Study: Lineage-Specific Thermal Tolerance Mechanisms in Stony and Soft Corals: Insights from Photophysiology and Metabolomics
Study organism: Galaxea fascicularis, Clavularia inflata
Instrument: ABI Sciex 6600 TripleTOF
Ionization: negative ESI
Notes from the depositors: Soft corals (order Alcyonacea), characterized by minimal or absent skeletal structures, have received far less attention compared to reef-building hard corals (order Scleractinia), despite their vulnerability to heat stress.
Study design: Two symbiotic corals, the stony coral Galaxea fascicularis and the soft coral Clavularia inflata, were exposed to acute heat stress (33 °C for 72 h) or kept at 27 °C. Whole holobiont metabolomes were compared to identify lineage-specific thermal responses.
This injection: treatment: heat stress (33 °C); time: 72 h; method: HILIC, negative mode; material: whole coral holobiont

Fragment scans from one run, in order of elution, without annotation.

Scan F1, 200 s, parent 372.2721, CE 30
(229.1766,100) (229.1864,14)

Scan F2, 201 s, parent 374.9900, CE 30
(217.0001,100) (217.0086,44) (173.0118,40) (59.0136,30) (206.0622,8) (217.0298,4)

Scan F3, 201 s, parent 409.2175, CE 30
(346.0891,100) (257.1629,97) (229.1040,61) (217.0050,40) (112.0376,28) (59.0153,21) (41.0158,13)

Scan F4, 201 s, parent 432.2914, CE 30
(229.1800,100) (59.0148,6)

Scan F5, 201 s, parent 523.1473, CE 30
(148.0061,100) (70.0304,8) (120.0123,5) (159.0565,1)

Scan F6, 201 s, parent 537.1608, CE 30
(162.0218,100) (287.0775,15) (128.0321,7)

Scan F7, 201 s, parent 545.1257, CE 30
(295.0336,100) (148.0067,23) (425.0384,14) (350.9974,13) (169.9912,12) (482.9370,5)

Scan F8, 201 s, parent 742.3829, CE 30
(61.9885,100) (464.3217,73) (398.1383,41) (400.1358,16)

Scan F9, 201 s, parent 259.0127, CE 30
(96.9604,100) (138.9695,89) (59.0179,40) (114.9687,31) (240.9955,18) (71.9895,15) (99.0076,6)

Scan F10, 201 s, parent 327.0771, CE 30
(44.9987,100) (210.0245,49) (147.0371,12) (193.0101,7)

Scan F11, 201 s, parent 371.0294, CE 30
(311.1697,100) (185.0326,87) (327.1612,77) (229.0173,64) (248.9726,45) (149.0484,35) (59.0154,22)

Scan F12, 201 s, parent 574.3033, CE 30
(201.0210,100) (311.1685,96) (228.0722,33)

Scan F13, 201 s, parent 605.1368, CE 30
(605.1374,100) (365.0635,13) (355.0676,10) (295.0269,8) (355.0332,5) (61.9907,4) (230.0026,4)

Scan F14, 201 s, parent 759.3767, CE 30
(397.1348,100) (699.3557,61) (415.1516,40) (301.2172,35) (699.3164,18) (679.3843,9) (415.1364,7) (281.2474,6)

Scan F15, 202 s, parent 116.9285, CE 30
(99.9254,100) (116.9293,12)

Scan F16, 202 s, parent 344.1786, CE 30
(202.0301,100) (59.0139,42) (201.0227,37) (157.0396,25) (61.9879,3)

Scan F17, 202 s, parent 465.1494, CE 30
(429.2754,100) (258.0867,94) (258.0714,66) (59.0145,58) (385.2416,41) (385.2571,41) (119.0327,38) (101.0250,35) (399.2540,14) (89.0239,7)

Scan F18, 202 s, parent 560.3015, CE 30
(530.2950,100) (560.2950,82)

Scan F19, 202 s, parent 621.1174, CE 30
(621.1191,100) (371.0199,27) (585.3492,8)

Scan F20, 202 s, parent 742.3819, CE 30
(397.1323,100) (61.9878,79) (464.3056,65) (653.3704,38) (398.1360,15) (653.3400,13) (399.1349,10) (399.1180,10)

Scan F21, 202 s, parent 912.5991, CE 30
(912.5982,100) (750.5190,2) (161.0488,1) (179.0536,1)

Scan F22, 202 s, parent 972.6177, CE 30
(912.6113,100) (179.0565,1)

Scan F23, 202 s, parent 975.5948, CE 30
(915.6215,100) (915.5909,89) (61.9893,49) (912.6224,22) (912.5608,17)

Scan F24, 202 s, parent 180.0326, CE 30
(79.9598,100)

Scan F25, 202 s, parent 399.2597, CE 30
(399.2632,100) (355.2683,49) (116.0722,41) (194.1177,20) (284.2297,15) (87.0577,15) (317.0045,9) (216.9999,9) (284.2496,7) (229.1531,7) (282.1777,6) (211.1394,6) (229.1648,3) (186.1272,3) (185.1711,3) (59.0170,2) (238.1988,1) (185.1587,1)

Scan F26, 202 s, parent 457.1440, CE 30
(156.0666,100) (124.0394,8) (72.9944,6) (217.0003,6) (119.0368,4) (189.0636,3) (126.0563,3) (112.0407,2) (277.1136,2) (59.0139,2) (356.9805,2) (189.0785,1)

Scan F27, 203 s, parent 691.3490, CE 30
(691.3520,100) (397.1333,14) (653.3510,8) (415.1446,5) (566.2892,5) (566.2202,4) (630.9343,2) (655.3806,1)

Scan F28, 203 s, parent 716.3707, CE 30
(61.9889,100) (656.3986,9) (653.3865,4) (415.1425,3) (686.3735,3) (397.1337,3) (417.1616,3) (713.3491,3) (655.3608,3) (399.1455,2) (400.1475,2) (400.1208,2) (397.1591,2) (235.0865,1) (89.0214,1)

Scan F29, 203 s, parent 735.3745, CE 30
(397.1367,100) (675.3431,81) (415.1443,22) (398.1364,13) (277.2131,10) (399.1375,9) (416.1454,7) (417.1472,5) (287.0765,3) (61.9884,2) (235.0855,2) (179.0529,2) (275.2006,2) (276.2023,1) (305.1006,1) (167.0390,1) (653.3793,1) (276.2138,1)

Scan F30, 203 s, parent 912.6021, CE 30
(912.6085,100) (675.3541,1) (179.0529,1) (397.1425,1) (750.5419,1) (297.2408,1) (750.5669,1)
